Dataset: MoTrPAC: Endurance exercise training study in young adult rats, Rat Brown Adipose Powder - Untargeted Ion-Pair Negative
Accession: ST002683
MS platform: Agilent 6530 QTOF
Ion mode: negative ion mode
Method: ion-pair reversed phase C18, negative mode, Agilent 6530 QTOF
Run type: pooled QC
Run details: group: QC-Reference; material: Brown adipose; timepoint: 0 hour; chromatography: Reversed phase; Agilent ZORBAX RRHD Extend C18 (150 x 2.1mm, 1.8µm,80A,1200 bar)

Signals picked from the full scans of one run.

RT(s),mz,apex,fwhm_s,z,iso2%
867,724.436,2.3e3,5,-,-
867,937.399,1.9e3,6,-,-
867,1192.322,1.8e3,5,-,-
867,1107.350,1.8e3,6,-,-
867,879.985,1.8e3,12,-,-
868,1166.010,3.1e3,44,-,-
868,1001.997,3.1e3,32,-,-
868,961.993,2.9e3,25,-,-
868,965.995,2.8e3,35,-,-
868,1197.007,2.1e3,8,-,-
869,389.294,6.7e3,44,1,-
869,794.922,4.6e3,4,-,-
869,544.257,3.9e3,28,-,-
869,1124.004,3.4e3,24,-,-
869,1019.998,3.1e3,39,-,-
869,1062.977,2.2e3,11,-,-
869,915.988,2.1e3,12,-,-
870,472.321,3.2e3,6,-,-
870,1182.005,2.6e3,6,-,-
870,801.239,2.4e3,11,1,-
870,631.287,2.3e3,8,-,-
871,399.308,2.1e3,23,-,-
871,923.995,2.1e3,28,-,-
871,1056.160,1.9e3,8,-,-
871,886.213,1.8e3,13,1,-
871,971.188,1.8e3,10,-,-
872,291.186,4.0e3,4,-,-
872,953.008,3.9e3,8,-,-
872,1122.969,3.3e3,4,-,-
873,1166.655,5.7e3,6,-,-
873,280.147,4.5e3,34,-,-
873,1172.006,2.8e3,18,-,-
874,489.350,4.1e3,19,1,-
874,570.312,2.5e3,27,-,-
874,611.361,2.3e3,6,-,-
874,603.299,1.9e3,4,-,-
874,1072.999,1.9e3,6,-,-
875,1075.953,5.3e3,16,-,-
875,283.232,4.8e3,4,-,-
875,991.984,3.1e3,17,-,-
875,1090.016,2.5e3,10,-,-
875,931.995,1.9e3,19,-,-
876,496.299,5.5e3,11,-,-
876,810.575,3.0e3,25,-,-
876,996.005,2.5e3,6,-,-
876,1059.006,1.8e3,7,-,-
877,505.332,7.4e3,6,1,-
877,323.160,7.3e3,14,1,-
877,279.156,6.2e3,4,-,-
877,1136.025,2.5e3,7,-,-
877,1126.008,2.5e3,14,-,-
877,631.295,2.4e3,10,-,-
877,1150.023,2.4e3,13,-,-
877,994.004,2.3e3,5,-,-
877,299.149,2.3e3,10,-,-
877,1158.016,2.3e3,11,-,-
877,321.166,2.0e3,6,-,-
877,738.038,2.0e3,15,-,-
877,493.321,1.9e3,10,-,-
877,644.323,1.8e3,11,-,-
877,1133.015,1.7e3,7,-,-
878,1064.434,6.4e3,7,1,-
878,557.414,6.0e3,6,1,-
878,754.505,5.4e3,6,1,-
878,374.154,3.6e3,11,-,-
878,844.927,3.4e3,5,-,-
878,607.361,3.0e3,7,1,-
878,776.487,3.0e3,5,-,-
878,527.315,3.0e3,5,-,-
878,227.195,2.7e3,5,-,-
878,648.312,2.7e3,6,-,-
878,981.462,2.3e3,6,-,-
878,1118.025,2.1e3,13,-,-
878,293.170,2.0e3,6,-,-
878,986.003,1.9e3,5,1,-
878,609.311,1.8e3,11,-,-
879,809.573,6.2e3,20,-,-
879,1155.161,5.4e3,12,1,27
879,1149.411,3.7e3,10,-,-
879,565.320,2.9e3,11,1,-
879,551.306,2.0e3,12,-,-
879,472.329,1.7e3,10,-,-
880,609.322,2.1e3,15,-,-
880,554.443,1.9e3,5,-,-
880,1086.024,1.9e3,8,-,-
881,825.537,6.1e3,9,-,-
881,732.289,4.3e3,9,-,-
881,737.040,3.8e3,15,-,-
881,478.137,2.3e3,9,-,-
881,1164.003,2.3e3,9,-,-
881,554.292,1.9e3,13,-,-
881,822.582,1.8e3,14,-,-
882,637.344,3.1e3,7,1,-
882,731.603,2.3e3,13,-,-
882,601.408,2.1e3,13,-,-
883,637.358,5.0e3,6,-,-
884,529.287,5.5e3,6,-,-
884,298.156,4.7e3,19,-,-
884,1192.029,1.7e3,17,-,-
885,1160.922,4.7e3,14,-,-
